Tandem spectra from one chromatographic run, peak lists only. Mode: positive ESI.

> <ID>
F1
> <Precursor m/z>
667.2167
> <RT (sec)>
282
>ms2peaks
169.102: 42
227.141: 80
335.213: 36
337.043: 95
337.104: 999
337.201: 36
338.104: 295
353.100: 845
353.186: 57
354.051: 65
354.102: 137
365.143: 42
429.189: 39
489.203: 57
549.236: 99
550.226: 46
609.249: 268
610.261: 43

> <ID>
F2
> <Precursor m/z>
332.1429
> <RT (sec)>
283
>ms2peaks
97.032: 51
105.036: 90
121.007: 79
121.031: 106
125.090: 52
127.108: 52
143.108: 84
149.059: 999
150.063: 241
165.000: 55
165.052: 782
166.056: 224
171.093: 58
189.067: 52
189.112: 164
203.102: 66
279.213: 105
313.203: 86

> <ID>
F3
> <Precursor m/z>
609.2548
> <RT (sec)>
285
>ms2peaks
97.063: 80
217.127: 93
227.141: 124
245.059: 80
261.113: 81
262.108: 134
267.163: 90
293.150: 90
293.177: 108
337.087: 252
365.138: 699
366.105: 101
366.130: 240
369.167: 111
371.131: 85
489.213: 106
549.234: 205
609.253: 999

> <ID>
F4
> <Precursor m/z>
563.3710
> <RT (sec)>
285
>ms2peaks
221.047: 96
261.110: 241
267.155: 122
322.171: 122
323.217: 110
325.202: 215
335.068: 90
337.113: 174
342.174: 90
365.131: 158
372.199: 94
373.180: 126
465.152: 99
525.089: 111
561.297: 146
561.330: 181
561.345: 192
563.371: 999

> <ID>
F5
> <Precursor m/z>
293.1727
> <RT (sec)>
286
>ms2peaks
138.052: 137
151.079: 253
157.107: 158
177.157: 118
181.082: 116
183.101: 118
219.046: 128
231.091: 128
233.057: 120
242.253: 208
259.068: 132
259.205: 104
267.896: 120
275.138: 151
277.224: 128
291.077: 154
291.141: 111
293.171: 999

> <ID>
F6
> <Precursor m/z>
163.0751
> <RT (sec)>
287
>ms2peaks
105.035: 350
106.042: 69
163.072: 999

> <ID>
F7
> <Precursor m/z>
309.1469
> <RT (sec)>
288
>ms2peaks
119.028: 703
121.054: 429
137.046: 492
152.012: 478
157.082: 626
159.084: 471
161.061: 450
163.069: 464
211.093: 485
229.081: 999
235.080: 928
277.132: 549
289.175: 598
291.196: 717
293.220: 668
307.079: 429
307.157: 767
307.201: 647

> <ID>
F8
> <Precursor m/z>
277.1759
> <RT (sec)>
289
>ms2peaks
95.089: 217
99.043: 145
107.090: 164
117.063: 100
149.125: 139
151.099: 147
167.141: 189
193.103: 136
195.027: 109
199.147: 153
213.100: 134
216.037: 125
221.087: 106
245.110: 128
249.189: 103
261.213: 164
275.284: 114
277.174: 999

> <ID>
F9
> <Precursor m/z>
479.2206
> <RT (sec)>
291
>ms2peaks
91.042: 27
183.095: 34
218.104: 57
231.077: 29
233.079: 999
233.163: 34
234.038: 29
234.081: 149
241.097: 44
245.197: 43
267.157: 28
269.129: 219
270.135: 36
279.143: 29
289.095: 33
477.211: 60
477.317: 71
479.217: 39

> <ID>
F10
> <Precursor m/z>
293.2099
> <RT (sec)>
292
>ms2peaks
91.055: 243
94.073: 167
111.045: 157
111.083: 220
117.057: 228
149.095: 144
159.111: 209
160.981: 157
187.087: 196
189.167: 149
195.134: 170
209.125: 160
237.215: 165
275.195: 999
276.206: 429
277.169: 175
285.070: 188
291.148: 316

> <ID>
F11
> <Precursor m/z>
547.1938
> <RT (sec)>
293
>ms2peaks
233.075: 236
234.083: 49
261.024: 23
261.110: 61
301.096: 25
303.141: 32
319.187: 34
327.188: 21
335.233: 29
337.104: 999
337.208: 24
338.055: 34
338.110: 269
339.102: 28
339.210: 26
531.256: 25
545.298: 39
547.192: 25

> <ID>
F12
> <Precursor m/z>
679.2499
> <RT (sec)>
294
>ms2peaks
149.039: 15
179.086: 18
336.089: 16
337.011: 23
337.103: 474
338.100: 99
351.218: 20
363.172: 21
363.223: 19
365.028: 31
365.046: 29
365.134: 999
366.135: 164
367.141: 38
451.237: 17
471.222: 19
501.178: 24
677.266: 17

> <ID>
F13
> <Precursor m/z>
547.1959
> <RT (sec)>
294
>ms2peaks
151.960: 22
175.146: 27
233.079: 251
234.082: 96
261.114: 36
307.161: 28
309.210: 23
335.084: 135
335.169: 23
336.086: 50
336.986: 24
337.103: 999
337.235: 33
338.098: 207
339.112: 56
433.293: 23
527.294: 30
545.339: 43

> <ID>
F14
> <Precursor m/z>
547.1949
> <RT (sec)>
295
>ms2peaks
155.077: 20
209.064: 20
225.143: 17
233.080: 280
234.085: 27
249.097: 22
261.114: 70
335.005: 33
335.083: 91
336.047: 18
337.012: 45
337.104: 999
337.199: 19
338.105: 212
339.109: 38
339.180: 17
404.981: 19
476.270: 18

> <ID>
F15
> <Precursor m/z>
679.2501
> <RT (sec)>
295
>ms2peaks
81.071: 12
173.132: 19
195.071: 11
243.094: 12
281.128: 11
335.082: 20
337.040: 23
337.106: 358
338.097: 74
339.167: 19
339.215: 18
349.188: 11
363.208: 14
365.135: 999
365.194: 14
366.139: 182
367.137: 35
367.189: 15

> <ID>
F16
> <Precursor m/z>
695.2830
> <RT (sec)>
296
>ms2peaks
155.085: 70
169.103: 77
195.091: 83
253.146: 77
275.137: 82
337.092: 77
352.203: 87
363.194: 80
365.138: 119
379.205: 81
381.106: 98
395.172: 84
575.243: 145
635.208: 91
635.254: 112
636.215: 95
693.359: 84
695.293: 999

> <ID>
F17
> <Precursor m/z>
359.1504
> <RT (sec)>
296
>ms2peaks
77.874: 88
105.034: 214
149.048: 230
163.072: 999
164.078: 88
165.091: 90
182.997: 97
189.109: 138
195.106: 72
215.059: 76
225.087: 79
249.107: 157
258.144: 76
283.128: 69
301.160: 71
322.177: 72
323.913: 76
357.265: 78

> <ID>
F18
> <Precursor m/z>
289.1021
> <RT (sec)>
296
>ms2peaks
89.062: 666
150.088: 772
161.086: 908
199.073: 802
216.059: 984
229.079: 757
229.109: 726
231.076: 772
235.201: 560
251.201: 787
253.123: 999
268.131: 817
269.199: 515
270.187: 666
270.212: 545
270.744: 484
273.216: 651
285.083: 984

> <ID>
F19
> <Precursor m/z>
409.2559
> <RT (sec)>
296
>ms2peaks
99.047: 117
175.119: 127
183.139: 97
215.006: 87
235.147: 80
251.126: 93
269.132: 78
308.108: 77
318.922: 80
333.208: 108
349.163: 83
352.141: 93
375.319: 75
389.279: 103
392.300: 88
393.199: 77
407.235: 85
409.255: 999

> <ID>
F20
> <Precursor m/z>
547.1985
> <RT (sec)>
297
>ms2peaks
129.083: 22
233.040: 21
233.077: 160
261.111: 29
303.133: 22
307.165: 29
321.195: 27
335.091: 65
335.174: 41
335.219: 36
337.103: 999
338.106: 258
338.217: 25
340.111: 19
365.120: 22
478.245: 23
529.311: 31
545.352: 25

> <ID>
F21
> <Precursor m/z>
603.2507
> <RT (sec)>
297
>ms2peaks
91.046: 37
117.092: 40
239.115: 42
259.080: 48
261.108: 245
289.109: 60
291.123: 42
327.231: 38
337.101: 126
365.136: 999
365.199: 86
366.138: 171
367.145: 52
367.218: 47
544.229: 44
601.072: 53
601.253: 38
601.332: 55

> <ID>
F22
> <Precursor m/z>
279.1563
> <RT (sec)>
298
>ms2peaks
95.086: 92
105.031: 60
117.077: 54
148.117: 52
163.059: 78
177.132: 84
180.098: 52
191.007: 73
233.141: 86
237.191: 97
243.202: 67
256.831: 72
261.189: 64
261.229: 70
262.088: 91
263.236: 43
277.207: 46
279.158: 999

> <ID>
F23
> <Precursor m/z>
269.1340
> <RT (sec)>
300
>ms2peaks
125.050: 437
137.102: 687
149.059: 535
163.073: 348
164.147: 321
165.078: 526
175.140: 544
178.074: 312
207.136: 553
228.942: 446
233.134: 267
235.179: 375
251.165: 446
251.212: 633
253.145: 401
253.988: 259
267.094: 589
267.162: 999

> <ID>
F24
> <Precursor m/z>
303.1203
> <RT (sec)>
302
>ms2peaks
97.101: 72
113.057: 67
125.094: 46
145.078: 35
149.063: 34
161.051: 32
163.084: 35
183.015: 32
223.102: 48
225.214: 38
229.192: 40
231.138: 47
232.282: 38
244.043: 33
247.154: 44
285.120: 40
301.099: 41
303.119: 999

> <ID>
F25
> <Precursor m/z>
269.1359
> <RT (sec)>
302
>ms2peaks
161.122: 999
164.075: 614
183.106: 495
210.161: 425
211.212: 811
229.217: 495
241.849: 198
247.073: 633
251.148: 317
251.196: 515
253.159: 178
267.159: 445
267.197: 762

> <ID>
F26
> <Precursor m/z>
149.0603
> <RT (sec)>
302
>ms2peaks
94.079: 21
105.033: 171
149.058: 999

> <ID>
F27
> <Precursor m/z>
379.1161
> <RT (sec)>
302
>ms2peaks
189.103: 68
196.134: 52
201.153: 45
209.118: 44
211.137: 55
213.106: 45
217.134: 45
237.098: 51
265.149: 52
279.161: 44
285.061: 45
344.216: 52
363.203: 47
377.158: 46
377.194: 45
377.239: 61
377.262: 67
379.112: 999

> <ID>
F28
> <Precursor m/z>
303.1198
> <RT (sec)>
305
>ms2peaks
161.121: 42
207.104: 31
207.143: 36
229.204: 25
243.030: 28
261.104: 46
261.827: 13
265.182: 28
275.200: 28
283.194: 47
286.132: 26
287.129: 33
301.103: 18
301.131: 40
303.120: 999

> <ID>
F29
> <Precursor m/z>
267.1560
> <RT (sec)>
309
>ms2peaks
99.045: 103
113.065: 109
125.097: 116
141.129: 116
167.115: 139
181.070: 29
185.043: 29
197.013: 93
223.121: 149
249.154: 103
251.210: 72
265.175: 124
267.155: 999

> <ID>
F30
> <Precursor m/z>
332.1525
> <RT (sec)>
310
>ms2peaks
105.036: 78
107.080: 54
127.073: 54
127.127: 48
149.060: 999
151.069: 30
166.119: 76
179.139: 53
188.109: 47
203.172: 37
211.160: 42
248.190: 36
267.228: 37
279.228: 102
298.141: 49
315.117: 48
315.131: 65
329.889: 37

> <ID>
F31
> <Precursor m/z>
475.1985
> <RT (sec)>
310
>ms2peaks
86.060: 90
137.063: 85
139.075: 110
149.025: 260
150.020: 82
163.076: 999
164.078: 139
222.132: 103
233.070: 171
237.074: 147
238.083: 97
238.204: 84
243.039: 92
261.100: 171
265.153: 137
266.141: 111
363.073: 90
415.215: 113

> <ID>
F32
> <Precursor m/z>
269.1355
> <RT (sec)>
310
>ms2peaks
123.116: 123
127.077: 135
127.109: 130
149.053: 146
155.071: 156
156.139: 130
179.139: 85
189.161: 133
205.194: 83
211.112: 125
211.182: 143
249.099: 146
251.201: 319
267.159: 414
267.207: 113
269.134: 999

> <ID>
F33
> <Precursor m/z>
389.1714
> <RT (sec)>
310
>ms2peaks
111.078: 211
123.122: 216
165.140: 142
172.941: 442
190.950: 268
207.091: 147
247.189: 137
267.128: 142
272.187: 144
313.204: 137
323.128: 129
341.136: 999
342.123: 144
355.284: 137
359.125: 350
369.279: 134
383.054: 149
387.273: 149

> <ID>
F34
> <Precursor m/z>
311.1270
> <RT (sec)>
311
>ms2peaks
124.999: 80
138.130: 76
165.100: 76
174.825: 115
177.076: 90
191.057: 69
195.166: 85
205.153: 96
213.163: 111
259.202: 86
267.157: 86
277.084: 65
277.175: 66
277.202: 96
291.204: 122
293.217: 181
295.220: 299
311.127: 999

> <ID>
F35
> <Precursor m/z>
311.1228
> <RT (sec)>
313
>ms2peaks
105.030: 128
109.091: 140
125.052: 121
137.088: 124
155.107: 156
167.113: 174
183.100: 186
189.108: 117
195.148: 261
199.057: 119
252.234: 131
277.183: 172
291.190: 259
293.196: 367
295.081: 188
295.220: 868
309.203: 250
311.127: 999

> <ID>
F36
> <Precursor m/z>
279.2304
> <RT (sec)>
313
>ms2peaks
95.081: 359
105.067: 331
109.104: 474
113.100: 331
121.100: 999
136.095: 424
141.083: 424
150.142: 367
161.129: 359
164.156: 525
177.158: 503
192.084: 431
209.119: 431
219.170: 388
243.206: 834
247.082: 410
277.141: 417
277.219: 819

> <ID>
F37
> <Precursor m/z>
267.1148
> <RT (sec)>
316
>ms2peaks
91.054: 400
113.058: 228
161.089: 219
162.098: 485
165.071: 495
195.131: 447
209.070: 238
231.194: 152
249.139: 999
265.027: 133
265.180: 504

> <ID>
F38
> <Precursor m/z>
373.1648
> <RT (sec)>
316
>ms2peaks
107.090: 673
121.009: 503
149.037: 370
165.057: 503
171.101: 400
179.071: 999
179.116: 400
193.114: 415
194.086: 370
195.177: 607
207.073: 651
213.134: 370
261.215: 415
291.235: 481
303.050: 392
357.228: 459
371.200: 614
371.258: 496

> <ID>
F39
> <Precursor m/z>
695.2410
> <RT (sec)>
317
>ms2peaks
105.070: 23
243.100: 22
305.177: 27
335.221: 26
336.217: 37
337.104: 174
338.113: 61
365.125: 37
369.201: 23
381.047: 70
381.130: 999
382.131: 272
383.134: 70
389.220: 23
407.148: 25
453.178: 25
693.347: 22
693.439: 51

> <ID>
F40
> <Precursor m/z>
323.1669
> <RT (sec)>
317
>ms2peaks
157.100: 92
171.072: 87
173.080: 89
176.087: 153
177.088: 153
178.098: 113
188.088: 76
207.104: 87
217.132: 76
236.062: 80
265.242: 90
281.118: 95
301.089: 99
307.211: 163
321.071: 182
321.117: 999
321.214: 132
323.166: 580

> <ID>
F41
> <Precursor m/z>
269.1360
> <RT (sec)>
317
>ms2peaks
123.048: 101
125.069: 96
184.135: 83
193.122: 125
207.067: 115
213.124: 83
235.180: 108
249.221: 106
251.133: 56
251.156: 191
252.229: 118
253.155: 160
253.185: 125
267.084: 79
267.154: 371
269.138: 999

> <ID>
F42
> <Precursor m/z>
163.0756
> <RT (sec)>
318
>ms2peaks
105.034: 304
106.036: 164
163.073: 999

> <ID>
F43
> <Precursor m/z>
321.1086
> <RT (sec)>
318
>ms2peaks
119.050: 62
158.115: 57
165.093: 49
176.069: 55
189.084: 52
197.187: 66
211.206: 67
217.121: 65
237.071: 53
255.279: 69
271.261: 69
272.152: 59
299.149: 58
319.210: 63
319.249: 72
319.277: 179
319.303: 171
321.109: 999

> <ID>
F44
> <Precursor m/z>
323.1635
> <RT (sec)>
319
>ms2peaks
125.091: 127
147.115: 90
155.061: 96
157.849: 113
170.103: 98
177.089: 122
183.069: 103
201.154: 90
214.996: 100
229.122: 102
249.136: 102
266.218: 109
269.098: 124
295.213: 103
300.136: 113
305.074: 96
321.108: 999
321.198: 229

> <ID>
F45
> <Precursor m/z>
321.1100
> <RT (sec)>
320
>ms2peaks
94.071: 143
105.036: 170
107.050: 160
149.064: 282
160.118: 235
200.132: 126
261.153: 211
266.224: 197
279.157: 177
283.234: 75
286.185: 231
297.192: 235
301.178: 122
304.185: 235
305.175: 95
313.057: 44
319.279: 340
319.309: 999

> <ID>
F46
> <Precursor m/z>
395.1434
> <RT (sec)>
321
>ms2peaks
123.116: 254
139.072: 218
175.031: 234
199.074: 182
233.133: 267
261.027: 205
261.053: 244
261.111: 299
267.111: 218
292.173: 182
337.108: 182
379.253: 172
393.058: 169
393.117: 426
393.147: 387
393.175: 176
393.243: 319
395.145: 999

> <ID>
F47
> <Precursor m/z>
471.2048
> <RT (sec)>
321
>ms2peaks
105.030: 77
109.107: 89
150.073: 88
163.061: 120
163.077: 115
181.082: 125
187.108: 101
227.099: 79
233.077: 244
234.090: 79
259.092: 106
261.038: 95
261.109: 999
261.146: 101
271.094: 88
469.141: 170
469.185: 91
469.301: 101

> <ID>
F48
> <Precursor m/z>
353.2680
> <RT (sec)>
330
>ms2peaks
135.111: 204
149.062: 378
177.167: 186
191.142: 225
221.119: 239
233.231: 257
243.205: 248
261.189: 494
261.222: 999
262.217: 423
270.177: 210
277.218: 198
291.224: 222
307.127: 186
336.262: 189
337.235: 210
351.180: 358
351.238: 260

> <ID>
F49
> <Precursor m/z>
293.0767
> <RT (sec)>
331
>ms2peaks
105.066: 31
119.087: 20
137.059: 20
149.028: 26
149.058: 95
172.111: 19
173.084: 20
175.107: 28
189.096: 22
227.151: 21
247.151: 26
249.156: 24
251.178: 26
274.164: 29
277.218: 72
291.196: 51
291.225: 23
293.077: 999

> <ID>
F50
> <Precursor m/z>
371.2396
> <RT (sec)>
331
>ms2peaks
97.096: 138
124.089: 126
127.105: 144
149.057: 120
152.066: 106
163.079: 100
171.079: 104
183.129: 116
189.103: 136
212.108: 173
227.138: 98
238.121: 155
245.065: 106
265.197: 100
291.211: 114
361.144: 108
369.262: 106
371.241: 999

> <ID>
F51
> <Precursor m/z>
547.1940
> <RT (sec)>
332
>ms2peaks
233.077: 141
234.069: 17
307.114: 14
337.004: 22
337.102: 999
337.231: 11
338.107: 181
339.110: 32
545.100: 17
545.175: 65
545.315: 29

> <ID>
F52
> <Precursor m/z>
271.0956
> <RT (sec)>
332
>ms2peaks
105.033: 138
149.058: 999
150.051: 60
171.095: 58
174.146: 40
195.125: 45
209.173: 50
210.243: 35
213.185: 42
214.126: 53
217.204: 54
229.139: 45
235.204: 62
239.201: 67
247.068: 36
251.124: 51
267.013: 36
269.128: 106

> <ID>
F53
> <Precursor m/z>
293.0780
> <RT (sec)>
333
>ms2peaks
91.050: 46
99.035: 51
113.095: 58
145.122: 68
149.012: 61
149.060: 168
151.113: 45
157.122: 39
165.129: 41
174.138: 50
175.122: 44
179.140: 52
225.084: 54
247.196: 46
277.228: 39
291.154: 65
291.191: 46
293.078: 999

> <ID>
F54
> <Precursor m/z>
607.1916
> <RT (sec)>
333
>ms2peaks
109.085: 62
209.108: 57
289.168: 71
291.193: 94
337.058: 91
337.103: 999
337.190: 56
338.103: 239
339.251: 298
361.238: 55
365.100: 85
366.129: 100
417.236: 63
491.246: 83
605.209: 58
605.302: 74
605.363: 92
605.396: 66

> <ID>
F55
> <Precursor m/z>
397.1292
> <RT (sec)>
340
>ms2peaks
105.031: 97
149.065: 82
152.062: 92
163.071: 105
177.060: 135
180.105: 100
211.152: 98
230.988: 77
231.055: 180
239.103: 77
245.078: 999
246.083: 145
268.231: 93
357.151: 79
359.215: 97
379.239: 87
395.104: 124
395.273: 108

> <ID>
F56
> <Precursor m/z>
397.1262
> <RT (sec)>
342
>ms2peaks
101.049: 198
123.043: 208
144.021: 181
164.082: 215
195.062: 184
199.149: 239
209.113: 222
231.031: 327
231.059: 675
245.053: 375
245.080: 999
246.094: 453
253.143: 164
295.233: 184
299.155: 228
318.137: 164
337.189: 167
397.123: 938

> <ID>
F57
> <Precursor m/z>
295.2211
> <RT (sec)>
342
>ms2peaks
95.088: 150
111.121: 150
120.084: 116
121.099: 116
137.138: 170
243.085: 147
249.148: 163
253.126: 150
253.152: 116
253.185: 147
262.143: 113
277.180: 181
277.213: 539
278.211: 127
279.209: 118
293.160: 170
293.215: 410
295.225: 999

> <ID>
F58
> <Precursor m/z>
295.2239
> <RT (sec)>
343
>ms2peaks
91.046: 127
95.088: 169
99.032: 179
111.113: 177
135.117: 147
141.073: 137
141.122: 174
169.148: 164
179.107: 132
181.164: 162
211.200: 127
214.984: 127
253.137: 297
261.223: 150
267.190: 135
279.235: 316
293.196: 137
295.221: 999

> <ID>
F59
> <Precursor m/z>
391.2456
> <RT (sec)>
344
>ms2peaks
150.066: 49
163.077: 124
164.034: 61
165.128: 78
184.087: 61
195.042: 49
195.064: 117
226.959: 44
234.084: 55
245.075: 46
248.790: 53
335.151: 85
337.136: 65
337.158: 73
357.274: 47
389.246: 97
389.304: 44
391.243: 999

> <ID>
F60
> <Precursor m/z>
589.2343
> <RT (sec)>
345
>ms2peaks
149.059: 187
165.100: 57
221.183: 53
240.172: 52
245.144: 51
249.152: 62
261.110: 670
262.092: 70
285.081: 52
315.127: 71
337.099: 109
338.154: 52
351.041: 61
351.121: 999
352.059: 58
352.116: 206
397.209: 52
587.347: 54

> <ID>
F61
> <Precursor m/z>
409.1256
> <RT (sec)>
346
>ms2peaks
105.031: 136
111.113: 93
117.069: 66
173.070: 71
179.139: 64
183.124: 98
217.124: 85
257.035: 66
259.159: 56
261.107: 68
343.197: 56
345.192: 56
357.218: 60
371.168: 66
407.142: 175
407.201: 76
407.251: 65
409.121: 999

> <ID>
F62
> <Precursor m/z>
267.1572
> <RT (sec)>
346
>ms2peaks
99.046: 164
109.096: 191
110.106: 210
141.131: 177
149.135: 161
155.104: 197
161.124: 214
163.153: 368
169.111: 197
194.144: 207
195.107: 187
203.050: 141
231.201: 227
232.160: 220
247.090: 204
251.195: 411
265.240: 207
267.161: 999

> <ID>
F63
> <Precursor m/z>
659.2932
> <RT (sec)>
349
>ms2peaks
289.114: 76
290.128: 23
337.103: 141
338.104: 33
339.117: 12
345.087: 27
345.178: 999
346.183: 145
347.184: 29
363.194: 13

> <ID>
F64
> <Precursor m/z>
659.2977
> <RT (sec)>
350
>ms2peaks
89.063: 24
133.078: 21
188.098: 30
235.017: 21
261.895: 21
289.120: 66
291.094: 26
333.207: 27
337.103: 376
338.101: 55
345.086: 26
345.179: 999
346.185: 257
347.158: 185
347.251: 21
348.140: 25
365.139: 53
635.250: 21

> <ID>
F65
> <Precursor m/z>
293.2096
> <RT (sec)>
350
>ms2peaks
97.063: 198
125.097: 145
165.120: 107
170.110: 111
181.119: 114
183.097: 130
193.156: 145
195.123: 128
215.022: 194
241.172: 99
241.196: 143
247.187: 139
265.074: 118
274.213: 103
276.212: 145
277.169: 116
277.205: 187
293.206: 999

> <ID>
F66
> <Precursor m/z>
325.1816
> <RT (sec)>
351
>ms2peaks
98.986: 184
128.136: 79
136.998: 185
138.976: 315
149.128: 88
156.990: 707
169.085: 87
193.068: 102
211.074: 124
213.050: 999
223.081: 108
251.100: 96
269.030: 95
269.111: 380
307.230: 102
323.192: 189
323.235: 131
325.184: 382

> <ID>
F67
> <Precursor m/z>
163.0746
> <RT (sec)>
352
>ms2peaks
105.032: 320
163.076: 999

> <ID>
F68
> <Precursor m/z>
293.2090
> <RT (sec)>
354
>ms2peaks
95.082: 50
121.102: 60
123.119: 75
125.061: 108
135.125: 44
149.056: 106
149.135: 62
182.045: 81
215.009: 49
233.178: 68
238.086: 58
247.201: 44
256.109: 47
275.172: 113
275.209: 51
276.339: 60
287.225: 65
293.205: 999

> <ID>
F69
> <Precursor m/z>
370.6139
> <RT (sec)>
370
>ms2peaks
95.084: 68
96.893: 65
105.035: 518
109.098: 79
113.097: 61
163.034: 58
163.074: 999
164.080: 111
179.069: 69
293.041: 85
295.037: 68
335.003: 97
335.293: 61
337.283: 67
355.337: 88
368.118: 99
368.147: 178
368.287: 75

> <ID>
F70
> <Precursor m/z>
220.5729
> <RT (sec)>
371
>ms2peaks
105.036: 272
137.097: 244
161.099: 215
163.027: 227
163.051: 187
163.076: 999
166.168: 45
179.001: 179
215.059: 106

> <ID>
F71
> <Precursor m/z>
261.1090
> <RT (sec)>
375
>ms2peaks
107.087: 18
115.150: 7
133.105: 14
133.174: 28
135.121: 26
161.117: 30
201.177: 51
224.215: 12
231.092: 11
245.219: 64
256.099: 27
261.108: 999

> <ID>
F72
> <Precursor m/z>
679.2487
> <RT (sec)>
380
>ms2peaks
177.114: 16
243.096: 13
261.105: 30
319.227: 11
337.103: 477
338.034: 14
338.111: 92
339.103: 18
341.262: 12
365.135: 999
366.137: 190
367.140: 21
379.138: 21
381.132: 62
382.127: 13
407.204: 16
451.229: 11
677.425: 21

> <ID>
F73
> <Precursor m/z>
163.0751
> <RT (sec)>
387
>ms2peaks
105.035: 286
163.075: 999

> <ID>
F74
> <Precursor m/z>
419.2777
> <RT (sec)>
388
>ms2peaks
106.040: 12
111.119: 14
163.075: 118
164.082: 17
177.116: 13
211.055: 11
235.004: 11
239.147: 48
240.143: 12
279.202: 12
305.207: 15
315.284: 11
321.240: 13
336.148: 17
401.208: 22
415.246: 13
417.252: 13
419.278: 999

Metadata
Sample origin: Homo sapiens
Mass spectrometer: maXis
Treatment: decomposition of donor body outdoors
Extract: 80% methanol
Material: skin swab
Clinical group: deceased
Method: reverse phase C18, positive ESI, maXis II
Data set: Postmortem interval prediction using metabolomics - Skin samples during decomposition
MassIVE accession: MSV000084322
